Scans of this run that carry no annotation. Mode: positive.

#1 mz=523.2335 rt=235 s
#,m/z,INTENSITY
1,134.145,7
2,179.167,6
3,183.001,7
4,193.085,8
5,314.725,7
6,362.841,43
7,380.850,17
8,387.196,9
9,423.723,6
10,433.154,19
11,442.808,70
12,460.819,100
13,465.181,20
14,478.829,14

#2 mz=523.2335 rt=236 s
#,m/z,INTENSITY
1,142.177,2
2,175.086,2
3,186.074,3
4,251.219,5
5,277.167,2
6,279.051,5
7,319.354,2
8,403.154,3
9,424.951,16
10,433.174,3
11,435.293,2
12,447.366,2
13,449.245,6
14,462.504,3
15,463.172,6
16,465.100,100
17,478.662,2
18,481.140,2
19,482.174,5
20,486.547,2
21,487.370,3
22,504.722,19
23,505.457,18
24,506.340,6

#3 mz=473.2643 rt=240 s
#,m/z,INTENSITY
1,105.041,7
2,188.853,6
3,195.145,11
4,199.152,9
5,239.171,7
6,267.030,7
7,269.220,8
8,283.268,7
9,295.318,6
10,309.300,6
11,313.154,6
12,337.235,11
13,343.254,16
14,345.216,8
15,353.205,17
16,363.193,8
17,365.198,6
18,371.121,41
19,375.136,13
20,385.146,13
21,388.218,8
22,399.045,13
23,409.228,95
24,410.178,28
25,413.122,27
26,415.127,21
27,417.135,38
28,418.102,19
29,431.198,10
30,437.327,49
31,439.259,9
32,441.125,10
33,454.509,24
34,455.307,100
35,456.201,38
36,464.781,11

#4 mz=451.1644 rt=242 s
#,m/z,INTENSITY
1,331.204,3
2,387.117,52
3,395.043,100
4,433.089,49
5,434.137,2

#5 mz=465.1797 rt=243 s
#,m/z,INTENSITY
1,331.078,5
2,377.038,3
3,387.135,61
4,409.041,61
5,433.082,100

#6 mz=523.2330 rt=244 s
#,m/z,INTENSITY
1,135.181,2
2,181.102,2
3,196.938,3
4,323.043,2
5,351.214,3
6,393.238,4
7,408.815,4
8,416.405,3
9,419.197,4
10,425.021,13
11,426.153,3
12,435.938,3
13,463.248,6
14,464.380,5
15,465.157,100
16,481.299,3
17,486.950,7
18,504.561,7
19,505.271,8
20,506.222,7
21,511.884,3

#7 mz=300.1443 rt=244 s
#,m/z,INTENSITY
1,128.148,8
2,138.039,4
3,139.064,4
4,162.954,3
5,165.119,3
6,188.215,2
7,202.787,3
8,210.022,2
9,218.139,2
10,223.136,14
11,225.216,5
12,228.267,2
13,232.281,6
14,236.085,8
15,239.231,5
16,240.737,12
17,252.211,2
18,254.071,25
19,265.141,7
20,268.083,6
21,282.159,46
22,283.160,100
23,286.987,6

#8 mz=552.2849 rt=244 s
#,m/z,INTENSITY
1,95.996,4
2,181.810,4
3,216.992,4
4,387.198,9
5,391.796,63
6,409.127,6
7,433.156,18
8,465.182,16
9,471.760,100
10,489.771,31
11,533.051,5

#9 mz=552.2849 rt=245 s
#,m/z,INTENSITY
1,133.162,3
2,195.214,3
3,239.140,12
4,283.121,3
5,327.255,15
6,334.876,2
7,341.383,2
8,349.292,2
9,385.334,2
10,404.156,3
11,409.215,5
12,452.070,2
13,454.245,8
14,464.316,3
15,465.226,100
16,466.150,5
17,467.460,3
18,478.296,3
19,491.373,5
20,492.447,5
21,494.222,9
22,507.246,2
23,510.386,3
24,516.057,4
25,517.376,4
26,534.107,17
27,535.338,10
28,543.323,7

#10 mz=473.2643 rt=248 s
#,m/z,INTENSITY
1,181.216,8
2,235.187,8
3,237.198,11
4,281.010,11
5,295.219,7
6,301.074,11
7,309.318,9
8,327.173,10
9,330.303,11
10,341.143,28
11,343.145,13
12,353.231,10
13,357.209,36
14,359.335,9
15,361.216,9
16,371.256,39
17,372.215,11
18,375.009,7
19,387.201,9
20,388.298,10
21,398.934,8
22,409.281,73
23,410.725,33
24,413.076,16
25,415.304,42
26,417.206,36
27,430.102,12
28,430.853,9
29,431.857,7
30,437.134,44
31,438.213,13
32,441.365,8
33,451.346,8
34,454.812,47
35,455.483,100
36,456.350,18

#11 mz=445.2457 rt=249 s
#,m/z,INTENSITY
1,145.105,11
2,164.928,6
3,238.786,9
4,253.195,18
5,256.046,7
6,271.208,25
7,284.871,23
8,300.146,23
9,300.943,8
10,364.835,18
11,445.245,100

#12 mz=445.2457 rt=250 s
#,m/z,INTENSITY
1,123.012,3
2,170.844,4
3,183.081,3
4,223.221,4
5,240.725,8
6,253.113,22
7,262.236,4
8,271.211,30
9,283.099,3
10,284.920,7
11,313.139,4
12,325.143,3
13,329.751,3
14,333.151,3
15,342.999,3
16,345.301,3
17,347.007,4
18,357.130,6
19,360.204,7
20,381.950,4
21,385.362,8
22,386.116,4
23,387.099,15
24,389.180,5
25,399.206,13
26,401.201,6
27,409.204,13
28,409.925,3
29,413.252,5
30,417.217,4
31,425.138,4
32,427.142,39
33,428.027,29
34,428.987,100
35,432.943,4
36,436.791,4

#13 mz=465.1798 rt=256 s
#,m/z,INTENSITY
1,331.099,4
2,377.068,3
3,387.167,61
4,409.043,56
5,433.092,100

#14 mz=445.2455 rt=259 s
#,m/z,INTENSITY
1,111.136,3
2,137.128,5
3,148.930,5
4,157.079,4
5,183.228,3
6,194.975,3
7,225.099,2
8,233.194,3
9,241.172,2
10,271.247,16
11,285.158,5
12,311.360,2
13,331.191,4
14,340.287,3
15,341.158,4
16,343.206,2
17,350.936,3
18,357.167,11
19,363.277,3
20,373.267,2
21,382.141,3
22,385.338,8
23,386.229,7
24,387.211,7
25,395.266,7
26,396.825,4
27,397.842,3
28,401.276,5
29,403.057,4
30,406.954,2
31,409.454,10
32,427.101,47
33,428.106,22
34,429.065,100
35,431.979,3
36,436.818,6

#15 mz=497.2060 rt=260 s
#,m/z,INTENSITY
1,196.990,11
2,301.086,3
3,401.147,46
4,409.018,2
5,418.370,4
6,419.147,100
7,440.090,4
8,441.127,5
9,447.106,24
10,465.112,56
11,466.079,3
12,479.107,26

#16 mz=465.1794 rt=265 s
#,m/z,INTENSITY
1,331.064,5
2,377.014,3
3,387.106,64
4,408.376,2
5,409.046,29
6,433.075,100

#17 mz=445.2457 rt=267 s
#,m/z,INTENSITY
1,139.008,13
2,174.094,8
3,239.204,8
4,249.002,7
5,253.234,4
6,255.180,10
7,269.317,5
8,273.169,22
9,286.970,6
10,289.085,11
11,299.290,19
12,300.233,5
13,305.330,15
14,307.373,12
15,323.345,30
16,325.337,16
17,329.319,23
18,337.209,8
19,339.310,4
20,356.261,4
21,360.876,3
22,367.262,17
23,370.365,24
24,371.420,29
25,383.723,7
26,385.171,44
27,403.926,7
28,409.344,24
29,411.283,5
30,418.441,5
31,425.955,22
32,427.380,100
33,429.075,88
34,436.849,35

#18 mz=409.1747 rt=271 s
#,m/z,INTENSITY
1,175.101,6
2,179.030,2
3,233.151,3
4,245.060,8
5,321.151,5
6,331.083,69
7,337.174,3
8,347.408,2
9,349.311,4
10,350.259,2
11,351.203,8
12,352.067,8
13,353.178,11
14,373.056,5
15,377.033,100
16,391.234,25

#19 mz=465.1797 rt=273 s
#,m/z,INTENSITY
1,331.088,5
2,377.129,3
3,387.113,67
4,409.027,31
5,433.091,100

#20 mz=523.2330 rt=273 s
#,m/z,INTENSITY
1,279.008,3
2,309.334,3
3,317.236,2
4,345.208,4
5,362.945,3
6,389.209,3
7,454.262,2
8,463.243,14
9,465.116,100
10,468.345,2
11,479.123,2
12,485.172,3
13,487.343,5
14,504.462,9
15,505.466,14

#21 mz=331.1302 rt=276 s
#,m/z,INTENSITY
1,83.010,9
2,100.915,3
3,174.938,64
4,180.977,5
5,226.967,8
6,231.003,42
7,271.119,3
8,274.984,100
9,313.088,2

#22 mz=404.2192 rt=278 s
#,m/z,INTENSITY
1,108.845,26
2,117.913,20
3,122.928,22
4,164.930,77
5,178.871,24
6,218.812,27
7,237.159,27
8,237.910,100
9,241.226,27
10,247.909,29
11,266.880,30
12,328.953,31
13,340.095,25
14,349.058,50
15,354.924,35

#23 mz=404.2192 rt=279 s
#,m/z,INTENSITY
1,100.855,5
2,124.041,6
3,126.113,6
4,137.083,8
5,195.230,6
6,213.124,9
7,235.153,15
8,243.874,6
9,260.268,4
10,271.220,15
11,285.113,10
12,307.074,9
13,315.063,6
14,316.350,4
15,319.108,6
16,322.352,6
17,322.969,4
18,327.232,9
19,332.985,4
20,340.250,6
21,341.387,6
22,344.091,4
23,349.168,27
24,355.877,4
25,361.347,7
26,363.257,6
27,368.330,15
28,369.291,30
29,370.112,5
30,372.261,7
31,373.216,9
32,376.277,9
33,377.426,6
34,384.285,8
35,386.179,97
36,387.250,100

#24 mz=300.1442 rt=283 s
#,m/z,INTENSITY
1,99.117,3
2,107.147,2
3,113.002,4
4,122.058,7
5,142.084,5
6,163.911,2
7,170.204,20
8,171.917,4
9,180.211,4
10,181.064,5
11,189.177,4
12,195.094,13
13,200.105,5
14,215.097,5
15,223.212,10
16,223.990,2
17,224.856,6
18,226.250,3
19,228.273,5
20,237.180,2
21,239.000,8
22,240.148,33
23,242.091,11
24,255.075,5
25,256.285,4
26,258.160,2
27,264.240,6
28,265.230,7
29,268.177,16
30,282.327,89
31,283.170,100
32,284.071,8

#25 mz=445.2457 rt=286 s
#,m/z,INTENSITY
1,152.112,6
2,162.850,3
3,165.024,4
4,197.134,12
5,199.153,7
6,251.085,3
7,258.173,8
8,285.096,3
9,300.308,8
10,302.279,8
11,307.368,17
12,313.063,6
13,320.279,4
14,326.340,3
15,331.200,9
16,333.162,8
17,339.414,4
18,341.075,4
19,343.275,7
20,345.239,3
21,347.365,8
22,349.425,5
23,357.345,3
24,371.244,10
25,385.286,14
26,387.246,8
27,389.283,11
28,399.013,6
29,400.904,7
30,407.863,7
31,410.256,3
32,413.499,14
33,414.120,8
34,427.338,50
35,429.061,100
36,436.784,41

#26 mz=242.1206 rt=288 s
#,m/z,INTENSITY
1,99.121,4
2,100.007,8
3,107.020,6
4,109.088,19
5,122.056,3
6,124.972,7
7,127.110,5
8,136.172,5
9,142.070,9
10,154.111,3
11,155.179,2
12,156.136,10
13,166.095,6
14,166.991,3
15,168.197,3
16,171.169,7
17,179.177,3
18,182.101,53
19,183.036,5
20,192.068,4
21,194.082,2
22,200.150,19
23,200.907,10
24,206.220,15
25,207.249,58
26,208.004,3
27,213.251,4
28,214.185,17
29,221.050,3
30,224.119,100
31,225.223,66

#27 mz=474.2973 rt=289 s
#,m/z,INTENSITY
1,101.049,4
2,120.850,5
3,122.936,5
4,211.199,7
5,244.827,4
6,280.316,7
7,317.247,6
8,330.135,5
9,342.150,5
10,355.333,4
11,357.253,4
12,360.206,6
13,371.257,8
14,376.847,28
15,387.203,20
16,389.022,9
17,392.238,10
18,395.251,5
19,401.332,4
20,405.318,4
21,411.273,9
22,414.414,31
23,415.166,12
24,416.291,19
25,417.230,5
26,418.681,8
27,423.353,5
28,428.225,5
29,429.386,12
30,431.712,13
31,437.404,4
32,438.277,13
33,439.163,17
34,456.324,44
35,457.259,100
36,465.431,5

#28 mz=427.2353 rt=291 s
#,m/z,INTENSITY
1,101.059,2
2,111.044,6
3,129.054,3
4,164.929,2
5,209.078,2
6,226.885,8
7,288.863,3
8,306.852,8
9,328.834,100
10,346.849,2

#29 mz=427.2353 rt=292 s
#,m/z,INTENSITY
1,111.018,12
2,128.985,15
3,141.159,4
4,185.035,9
5,191.110,4
6,193.035,5
7,197.029,4
8,227.082,5
9,267.005,4
10,269.066,100
11,277.200,3
12,287.274,11
13,295.143,7
14,307.211,4
15,309.304,4
16,313.201,5
17,315.293,4
18,328.781,40
19,339.160,5
20,342.138,8
21,343.146,6
22,347.191,4
23,351.259,5
24,364.100,3
25,365.211,6
26,366.952,8
27,369.240,8
28,381.386,7
29,385.294,5
30,391.476,9
31,395.156,5
32,399.260,6
33,409.243,40
34,410.334,21
35,417.401,3
36,418.416,4

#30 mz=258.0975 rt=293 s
#,m/z,INTENSITY
1,83.052,6
2,84.060,4
3,98.938,9
4,105.938,2
5,120.985,4
6,129.950,5
7,132.949,2
8,138.103,6
9,157.977,16
10,164.176,4
11,165.076,11
12,176.063,2
13,183.219,13
14,185.110,6
15,186.002,4
16,194.228,7
17,198.000,5
18,199.182,7
19,211.197,9
20,212.163,5
21,213.231,21
22,215.126,4
23,223.214,5
24,226.030,30
25,227.229,6
26,230.269,3
27,230.945,4
28,239.293,7
29,240.105,43
30,241.036,100

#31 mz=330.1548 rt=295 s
#,m/z,INTENSITY
1,124.030,3
2,126.978,4
3,145.092,5
4,173.061,4
5,175.071,9
6,186.025,29
7,186.942,3
8,188.105,3
9,200.212,3
10,207.009,100
11,207.946,3
12,231.061,4
13,246.108,3
14,253.203,2
15,254.195,4
16,255.027,2
17,256.159,5
18,258.244,5
19,266.322,4
20,267.307,2
21,268.167,28
22,269.161,10
23,269.975,3
24,271.037,3
25,272.091,5
26,288.008,3
27,295.136,11
28,302.361,3
29,311.206,6
30,312.221,13
31,313.137,21

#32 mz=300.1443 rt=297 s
#,m/z,INTENSITY
1,90.033,21
2,101.005,5
3,114.002,5
4,126.125,5
5,156.151,3
6,164.862,6
7,167.019,4
8,168.140,13
9,173.102,4
10,175.166,3
11,177.113,4
12,185.000,5
13,191.126,3
14,195.204,4
15,200.234,5
16,216.191,10
17,217.109,11
18,226.203,3
19,228.103,3
20,240.122,19
21,241.133,4
22,242.031,3
23,244.210,14
24,254.256,10
25,255.200,9
26,256.163,3
27,257.216,3
28,262.155,8
29,263.973,4
30,266.049,5
31,268.183,14
32,280.052,3
33,282.030,57
34,283.136,100
35,284.038,16
36,291.178,10

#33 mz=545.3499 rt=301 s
#,m/z,INTENSITY
1,183.881,8
2,256.996,7
3,283.299,6
4,299.140,6
5,339.200,16
6,355.277,11
7,377.287,7
8,385.189,7
9,393.056,25
10,394.145,27
11,411.327,7
12,413.226,9
13,415.207,19
14,423.336,9
15,425.424,13
16,429.167,8
17,447.239,14
18,448.992,15
19,450.057,53
20,460.333,17
21,465.241,8
22,473.104,10
23,481.169,11
24,483.315,7
25,485.014,63
26,486.272,20
27,487.277,25
28,489.162,100
29,503.114,8
30,506.481,7
31,509.097,13
32,510.226,29
33,513.290,19
34,519.922,8
35,527.225,63
36,528.303,18

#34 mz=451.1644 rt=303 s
#,m/z,INTENSITY
1,331.074,5
2,377.020,2
3,387.099,64
4,394.104,7
5,395.031,100
6,433.055,59

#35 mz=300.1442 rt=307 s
#,m/z,INTENSITY
1,85.002,4
2,90.031,8
3,97.021,6
4,99.101,6
5,106.061,9
6,112.107,15
7,127.153,5
8,137.107,13
9,140.173,17
10,168.137,21
11,172.922,5
12,183.212,10
13,184.176,10
14,186.172,5
15,187.191,4
16,199.074,7
17,200.124,7
18,214.948,13
19,216.105,7
20,217.115,6
21,225.051,5
22,239.023,7
23,240.289,16
24,244.158,24
25,247.091,7
26,253.033,16
27,254.187,36
28,255.118,6
29,258.105,12
30,258.861,6
31,265.315,8
32,272.008,4
33,282.166,100
34,283.151,57
35,285.033,3
36,287.000,5

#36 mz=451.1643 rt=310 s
#,m/z,INTENSITY
1,331.044,5
2,377.071,2
3,387.109,58
4,394.290,4
5,395.004,100
6,433.027,55

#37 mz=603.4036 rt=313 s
#,m/z,INTENSITY
1,95.085,7
2,98.984,7
3,107.880,6
4,155.010,60
5,187.151,8
6,189.164,15
7,203.179,11
8,245.227,9
9,247.969,6
10,269.227,65
11,287.237,100
12,317.064,12
13,341.246,5
14,357.717,6
15,361.274,25
16,441.239,24
17,489.208,5
18,501.303,6

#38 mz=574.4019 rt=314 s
#,m/z,INTENSITY
1,117.110,36
2,164.930,60
3,184.072,100
4,194.989,35
5,357.151,52
6,370.290,30
7,371.165,33
8,454.778,41
9,493.750,61
10,520.717,37
11,533.061,56
12,567.007,33

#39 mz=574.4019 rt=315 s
#,m/z,INTENSITY
1,265.211,12
2,283.236,16
3,295.298,8
4,314.268,9
5,325.322,9
6,350.362,10
7,357.177,13
8,361.285,15
9,402.122,11
10,414.297,20
11,432.153,8
12,443.218,10
13,444.164,13
14,474.146,9
15,476.107,12
16,477.127,28
17,485.207,12
18,487.025,19
19,488.080,12
20,489.197,25
21,493.412,23
22,497.228,8
23,498.152,14
24,514.268,11
25,515.056,27
26,516.164,14
27,517.014,9
28,518.072,11
29,538.227,44
30,539.164,18
31,541.208,10
32,542.446,18
33,555.266,10
34,556.412,100
35,557.405,19
36,564.937,43

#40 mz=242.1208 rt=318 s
#,m/z,INTENSITY
1,88.082,5
2,114.953,4
3,121.053,7
4,124.003,11
5,129.967,3
6,134.997,2
7,138.020,2
8,142.092,4
9,143.044,2
10,153.089,5
11,164.184,3
12,168.042,10
13,170.896,2
14,182.058,44
15,184.158,2
16,196.054,10
17,198.034,8
18,200.220,6
19,200.925,16
20,205.207,6
21,221.107,4
22,224.003,100
23,225.104,28

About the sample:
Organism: Homo sapiens
Mass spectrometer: LTQ Velos ETD
Study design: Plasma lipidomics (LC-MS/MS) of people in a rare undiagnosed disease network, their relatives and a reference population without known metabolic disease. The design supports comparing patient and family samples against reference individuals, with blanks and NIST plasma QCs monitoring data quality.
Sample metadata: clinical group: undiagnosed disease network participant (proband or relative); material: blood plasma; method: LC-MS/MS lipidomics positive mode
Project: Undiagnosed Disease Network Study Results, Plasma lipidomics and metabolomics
